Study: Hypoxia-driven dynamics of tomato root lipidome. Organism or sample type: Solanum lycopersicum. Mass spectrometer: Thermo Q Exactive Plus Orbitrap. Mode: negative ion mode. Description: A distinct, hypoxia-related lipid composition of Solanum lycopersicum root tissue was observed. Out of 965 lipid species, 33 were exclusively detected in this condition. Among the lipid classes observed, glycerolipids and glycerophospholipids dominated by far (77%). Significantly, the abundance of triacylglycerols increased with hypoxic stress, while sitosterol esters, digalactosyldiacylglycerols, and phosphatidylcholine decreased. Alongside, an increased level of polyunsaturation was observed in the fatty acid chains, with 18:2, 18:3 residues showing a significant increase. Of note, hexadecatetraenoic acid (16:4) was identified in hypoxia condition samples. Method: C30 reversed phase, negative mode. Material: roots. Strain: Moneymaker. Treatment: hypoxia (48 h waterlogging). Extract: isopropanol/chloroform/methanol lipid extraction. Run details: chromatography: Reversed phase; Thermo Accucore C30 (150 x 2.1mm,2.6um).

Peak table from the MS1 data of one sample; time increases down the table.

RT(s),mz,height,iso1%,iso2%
1125,117.9176,2.2e5,-,-
1125,112.9806,1.9e5,-,-
1125,330.8567,8.6e4,-,-
1125,158.9677,6.9e4,-,-
1127,113.9248,3.7e5,-,-
1127,784.5859,1.8e5,55,14
1127,112.9801,1.8e5,-,-
1127,184.8888,7.9e4,-,-
1127,335.8558,6.6e4,-,-
1128,112.9448,1.4e5,-,-
1128,998.7214,1.2e5,66,-
1129,134.8935,3.4e5,-,-
1129,210.9157,1.2e5,-,-
1130,112.9454,1.3e5,-,-
1131,113.0244,1.0e5,-,-
1131,294.9501,8.6e4,-,-
1131,543.4779,1.2e5,44,-
1132,113.0230,1.8e5,-,-
1133,112.9804,1.7e5,-,-
1135,158.9807,6.1e4,-,-
1136,197.9623,8.8e4,-,-
1137,113.0243,8.4e4,-,-
1138,160.8914,7.6e4,-,-
1139,334.8544,9.5e4,-,-
1139,317.0055,6.0e4,-,-
1139,142.9277,3.4e5,-,-
1142,117.9349,5.9e5,-,-
1142,113.9874,5.8e5,-,-
1142,112.9802,2.2e5,-,-
1142,213.9100,2.1e5,-,-
1142,115.9152,6.7e4,-,-
1143,149.9356,3.0e5,-,-
1143,216.8789,2.4e5,-,-
1143,259.9004,1.5e5,-,-
1143,333.8557,9.4e4,-,-
1143,256.9060,7.4e4,-,-
1143,338.8574,6.8e4,-,-
1143,274.8956,5.8e4,-,-
1143,856.6513,5.8e4,65,19
1144,248.9601,2.0e5,-,-
1144,499.4154,1.8e5,36,-
1144,336.8554,1.4e5,-,-
1144,112.9444,1.3e5,-,-
1144,158.9681,7.6e4,-,-
1144,127.0387,6.0e4,-,-
1144,158.9811,5.9e4,-,-
1145,271.0158,1.3e5,-,-
1145,860.6379,7.6e4,53,20
1147,780.5968,1.7e5,53,-
1147,712.6097,1.3e5,45,20
1147,826.5871,1.3e5,68,26
1147,128.0339,6.6e4,-,-
1151,117.9349,5.8e5,-,-
1153,103.0385,1.2e5,-,-
1153,112.9454,1.1e5,-,-
1156,543.4780,3.0e5,40,9
1156,699.5889,6.7e4,34,-
1157,158.9680,6.9e4,-,-
1157,113.0237,1.4e5,-,-
1157,782.5240,6.5e4,63,32
1158,134.9204,8.0e4,-,-
1158,117.9272,5.8e5,-,-
1158,113.9875,5.6e5,-,-
1158,134.8933,4.6e5,-,-
1158,113.9248,3.9e5,-,-
1158,133.9222,3.7e5,-,-
1158,112.9801,1.6e5,-,-
1158,160.9781,1.2e5,-,-
1159,149.9356,3.2e5,-,-
1159,160.9172,2.5e5,-,-
1159,130.9276,1.7e5,-,-
1160,131.9143,1.7e5,14,-
1160,113.0231,1.6e5,-,-
1162,156.9799,5.7e5,5,5
1162,142.9277,3.6e5,-,-
1162,159.9776,3.5e5,-,-
1162,100.9245,2.2e5,10,21
1162,737.5939,1.1e5,54,14
1162,783.5993,7.8e4,51,-
1162,868.6074,1.7e5,56,-
1162,842.6707,6.0e4,-,-
1163,236.9298,6.1e4,-,-
1164,113.9248,3.9e5,-,-
1164,160.9727,3.6e5,-,-
1164,112.9805,1.8e5,-,-
1164,768.5971,1.4e5,44,14
1164,814.5872,1.1e5,-,-
1164,115.9153,6.2e4,-,-
1164,102.9304,6.0e4,-,-
1164,114.9326,2.5e5,-,-
1164,112.9443,1.2e5,-,-
1164,956.6648,1.1e5,62,-
1164,118.9351,9.4e4,-,-
1164,700.6106,8.1e4,45,-
1164,115.9235,7.1e4,-,-
1165,117.9176,2.4e5,-,-
1166,815.5903,6.3e4,47,-
1167,130.9277,1.5e5,-,-
1167,879.6349,1.3e5,59,22
1167,112.9458,1.2e5,-,-
1167,146.9222,7.8e4,-,-
1167,160.8915,7.4e4,-,-
1168,149.9357,3.3e5,-,-
1168,145.0494,2.4e5,-,-
1168,118.9255,1.4e5,-,-
1168,898.6541,1.1e5,-,-
1168,134.9205,8.6e4,-,-
1168,158.9675,6.9e4,-,-
1169,157.0495,6.9e4,-,-
1169,127.0386,5.9e4,-,-
1170,112.9446,1.4e5,-,-
1170,899.6575,7.4e4,30,-
1172,780.5971,1.9e5,50,16
1172,712.6096,1.7e5,-,-
1172,853.6196,8.2e4,54,20
1174,117.9349,5.5e5,-,-
1174,100.9245,2.1e5,-,-
1174,870.6224,1.7e5,50,19
1174,826.5871,1.5e5,57,-
1174,713.6131,7.9e4,-,-
1175,112.9803,1.9e5,-,-
1176,158.9896,1.0e5,-,-
1176,160.9343,6.1e4,-,-
1178,113.9875,5.7e5,-,-
1178,113.0238,1.6e5,-,-
1178,772.5862,1.1e5,47,12
1179,856.6071,4.4e5,49,17
1179,112.9440,1.0e5,-,-
1180,112.9452,1.4e5,-,-
1180,112.9802,1.8e5,-,-
1182,113.9875,5.7e5,-,-
1182,810.6015,6.1e4,-,-
1183,112.9799,2.3e5,-,-
1183,113.0225,1.6e5,-,-
1183,103.0386,1.2e5,-,-
1183,127.0386,6.0e4,-,-
1184,248.9602,3.7e5,-,-
1184,114.9884,1.5e5,-,-
1184,180.9723,8.7e4,-,-
1184,299.9190,6.3e4,-,-
1184,158.9897,1.2e5,-,-
1184,257.9084,6.8e4,-,-
1188,527.4467,1.9e5,43,-
1190,142.9277,2.7e5,-,-
1191,117.9349,5.2e5,-,-
1191,868.6407,5.9e4,-,-
1191,134.8937,2.0e5,-,-
1192,228.9053,1.0e5,-,-
1192,872.6832,2.3e5,50,15
1192,112.9802,2.1e5,-,-
1192,867.6356,1.1e5,-,-
1192,115.9149,6.2e4,-,-
1193,113.9248,4.0e5,-,-
1193,142.9278,3.5e5,-,-
1193,149.9357,3.3e5,-,-
1193,134.8933,2.4e5,-,-
1193,112.9454,1.5e5,-,-
1193,146.9265,9.5e4,-,-
1193,160.8915,9.1e4,-,-
1193,798.6016,6.6e4,46,-
1194,190.9203,5.9e4,-,-
1195,100.9245,2.0e5,-,-
1195,134.9205,8.5e4,-,-
1195,101.9226,6.4e4,-,-
1195,158.9809,6.0e4,-,-
1195,130.9277,1.6e5,-,-
1195,145.9256,8.7e4,-,-
1195,159.8927,8.6e4,-,-
1196,210.9157,1.0e5,-,-
1196,118.9351,9.6e4,-,-
1198,902.6938,3.1e5,55,-
1198,190.8874,1.1e5,-,-
1198,158.9677,6.6e4,-,-
1200,113.9248,3.7e5,-,-
1200,224.8797,1.6e5,-,-
1200,130.9276,1.6e5,-,-
1200,187.8879,7.8e4,-,-
1200,970.6808,6.0e4,-,-
1200,679.5673,6.0e4,53,-
1201,764.6022,2.3e5,57,12
1201,696.6149,1.8e5,46,12
1201,637.5888,6.0e4,-,-
1201,336.8555,9.7e4,-,-
1201,259.9005,9.5e4,-,-
1201,158.9679,6.4e4,-,-
1202,218.8773,1.5e5,-,-
1202,160.9781,1.2e5,-,-
1202,250.1447,8.1e4,-,-
1202,317.0057,6.0e4,-,-
1202,173.0809,5.9e5,10,-
1202,131.0337,4.9e5,-,-
1202,159.0651,4.2e5,7,-
1202,117.0179,4.1e5,-,-
1202,128.0340,2.2e5,-,-
1202,293.1758,2.1e5,15,-
1202,131.0700,1.8e5,-,-
1202,129.0180,1.8e5,-,-
1202,145.0858,1.8e5,-,-
1202,158.9896,1.5e5,-,-
1202,137.0232,1.4e5,-,-
1202,136.8903,1.2e5,-,-
1202,116.0339,1.0e5,-,-
1202,143.0337,9.4e4,-,-
1202,134.0459,9.3e4,-,-
1202,201.1125,8.8e4,-,-
1202,334.8546,8.1e4,-,-
1202,294.9502,7.5e4,-,-
1202,197.9624,7.5e4,-,-
1202,128.9272,7.4e4,-,-
1202,279.0720,6.4e4,-,-
1204,330.8568,5.9e4,-,-
1205,134.8937,2.9e5,-,-
1205,186.1127,8.4e4,-,-
1205,333.8558,7.4e4,-,-
1205,127.0387,7.0e4,-,-
1205,143.0701,6.9e4,-,-
1206,258.9006,4.2e5,-,-
1206,142.9278,3.6e5,-,-
1206,200.8581,1.6e5,-,-
1206,146.9206,1.6e5,-,-
1206,102.9304,6.4e4,-,-
1207,134.8933,3.6e5,-,-
1207,213.9100,1.9e5,-,-
1207,103.0386,1.2e5,-,-
1207,112.9442,1.3e5,-,-
1208,160.9172,2.2e5,-,-
1208,156.9799,5.2e5,-,-
1208,220.8768,2.8e5,-,-
1208,131.9143,1.6e5,12,-
1208,130.9277,1.5e5,-,-
1210,117.9176,2.4e5,-,-
1210,872.6740,1.1e5,19,-
1210,821.6298,7.7e4,48,21
1210,974.7218,7.4e4,-,-
1210,938.6547,1.2e5,56,17
1210,671.4880,1.0e5,38,-
1211,113.9875,5.5e5,-,-
1211,984.6446,9.1e4,74,-
1212,113.0238,1.5e5,-,-
1212,149.9357,3.0e5,-,-
1212,112.9804,1.8e5,-,-
1213,752.6022,1.1e5,-,-
1214,112.9802,1.6e5,-,-
1215,146.9222,9.3e4,-,-
1217,684.6147,2.4e5,49,14
1218,113.9248,1.5e5,-,-
1219,800.6083,4.7e5,19,-
1220,145.0494,2.3e5,-,-
1220,127.0386,5.9e4,-,-
1220,158.9896,9.2e4,-,-
1222,113.9248,2.8e5,-,-
1222,112.9454,1.2e5,-,-
1224,100.9244,1.4e5,-,-
1224,158.9897,1.1e5,-,-
1225,112.9799,1.9e5,-,-
1226,810.5922,3.9e5,59,23
1226,118.9228,3.2e5,-,-
1226,219.8781,2.5e5,-,-
1226,117.9177,2.1e5,-,-
1226,197.9624,8.4e4,-,-
1226,134.9205,8.1e4,-,-
1226,187.8879,7.2e4,-,-
1227,113.9248,3.9e5,-,-
1227,134.8933,3.8e5,-,-
1227,136.8903,1.2e5,-,-
1227,162.8923,1.1e5,-,-
1228,134.8934,3.3e5,-,-
1228,142.9277,3.3e5,-,-
1228,113.0232,1.6e5,-,-
1228,100.9245,1.9e5,-,-
1229,336.8555,1.1e5,-,-
1230,158.9674,6.0e4,-,-
1230,118.9228,3.2e5,-,-
1230,101.9323,2.3e5,7,5
1230,218.8773,1.3e5,-,-
1230,259.9005,9.1e4,-,-
1230,188.8870,6.8e4,-,-
1230,330.8568,6.6e4,-,-
1231,258.9007,4.3e5,-,-
1231,142.9278,3.5e5,-,-
1231,117.9176,2.2e5,-,-
1231,213.9101,1.9e5,13,-
1231,200.8581,1.7e5,-,-
1231,333.8558,8.3e4,-,-
1231,900.6698,8.1e4,60,-
1231,334.8545,7.7e4,-,-
1231,184.8889,6.8e4,-,-
1231,127.0386,6.3e4,-,-
1231,214.9087,5.9e4,-,-
1232,220.8769,2.5e5,-,-
1232,902.6947,1.2e5,56,-
1232,118.9351,8.3e4,-,-
1232,156.8937,7.9e4,-,-
1232,102.9304,6.3e4,-,-
1232,160.9344,6.0e4,-,-
1232,113.9248,4.0e5,-,-
1232,248.9602,2.3e5,6,-
1232,216.8790,2.3e5,-,-
1232,160.9173,2.0e5,-,-
1232,221.8783,1.4e5,-,-
1232,210.9158,1.1e5,-,-
1233,222.8777,3.8e5,-,-
1233,114.9326,2.5e5,-,-
1233,224.8798,1.6e5,-,-
1233,112.9444,1.5e5,-,-
1233,271.0160,1.3e5,-,-
1233,190.8875,1.2e5,-,-
1233,294.9502,8.0e4,-,-
1233,159.8928,7.5e4,-,-
1233,160.8915,7.4e4,-,-
1233,100.9446,6.2e4,-,-
1235,112.9802,1.9e5,-,-
1235,130.9277,1.5e5,-,-
1235,236.9298,5.9e4,-,-
1236,912.6699,1.8e5,63,-
1238,884.6383,1.1e5,-,-
1239,145.0494,2.3e5,-,-
1239,113.0240,1.6e5,-,-
1239,127.0387,7.4e4,-,-
1239,160.8915,6.1e4,-,-
1239,158.9812,5.9e4,-,-
1240,112.9449,1.4e5,-,-
1241,113.9875,5.7e5,-,-
1241,103.0386,1.3e5,-,-
1242,113.9248,3.2e5,-,-
1242,112.9802,1.8e5,-,-
1243,870.6228,5.0e5,61,18
1243,149.9357,3.2e5,-,-
1243,134.8933,2.8e5,-,-
1243,117.9177,2.0e5,-,-
1243,113.0229,1.6e5,-,-
1243,680.6176,1.5e5,53,12
1243,743.6156,8.7e4,58,12
1243,826.5509,6.8e4,63,26
1243,158.9675,6.1e4,-,-
1247,160.8916,6.1e4,-,-
1247,113.0225,1.3e5,-,-
1248,112.9804,2.1e5,-,-
1249,113.9875,5.7e5,-,-
1250,900.6698,5.5e5,60,19
1250,112.9802,1.9e5,-,-
1250,112.9808,1.7e5,-,-
1250,128.9582,6.7e4,-,-
1251,113.0236,1.6e5,-,-
1252,138.0184,1.4e5,-,-
1252,112.9456,1.1e5,-,-
1253,884.6853,1.1e5,54,-
1255,112.9804,1.3e5,-,-
1255,881.6511,5.5e5,59,20
1255,113.9875,4.1e5,-,-
1255,116.9196,3.3e5,-,-
1255,149.9357,2.9e5,-,-
1255,146.9224,1.0e5,-,-
1257,843.6355,1.1e5,58,19
1260,855.6354,2.2e5,59,19
1261,116.9195,4.7e5,-,-
1262,812.6172,2.4e5,61,19
1262,698.6306,7.3e4,45,12
1265,817.6198,6.9e4,52,-
1265,127.0387,6.4e4,-,-
1265,160.8915,6.3e4,-,-
1266,117.9350,4.8e5,-,-
1266,113.9248,2.9e5,-,-
1266,113.0229,1.5e5,-,-
1267,112.9801,1.8e5,-,-
1269,113.9875,5.6e5,-,-
1269,825.6209,5.3e5,31,-
1269,572.5128,5.1e5,-,-
1269,113.9248,3.1e5,-,-
1269,112.9450,1.4e5,-,-
1269,143.0702,7.0e4,-,-
1270,334.8546,6.6e4,-,-
1270,220.8769,2.1e5,-,-
1270,224.8798,1.4e5,-,-
1270,573.5160,1.3e5,14,-
1270,158.9897,1.1e5,-,-
1270,197.9624,1.0e5,-,-
1270,710.6306,9.9e4,50,-
1270,333.8559,6.0e4,-,-
1271,149.9357,3.2e5,4,-
1271,134.8937,2.5e5,-,-
1271,112.9804,2.0e5,-,-
1271,117.9177,1.8e5,-,-
1271,162.8923,9.2e4,-,-
1271,112.9894,9.1e4,-,-
1271,778.6179,8.7e4,50,-
1271,136.8904,7.9e4,-,-
1271,160.8915,6.4e4,-,-
1272,118.9228,2.3e5,-,-
1272,221.8783,1.3e5,-,-
1273,271.0160,1.4e5,-,-
1273,200.8581,1.1e5,-,-
1273,210.9158,9.1e4,-,-
1273,336.8556,8.6e4,21,49
1273,188.8870,7.5e4,-,-
1273,317.0057,6.2e4,-,-
1273,142.9277,2.8e5,-,-
1273,216.8790,1.8e5,-,-
1273,113.0232,1.7e5,-,-
1273,294.9502,1.1e5,-,-
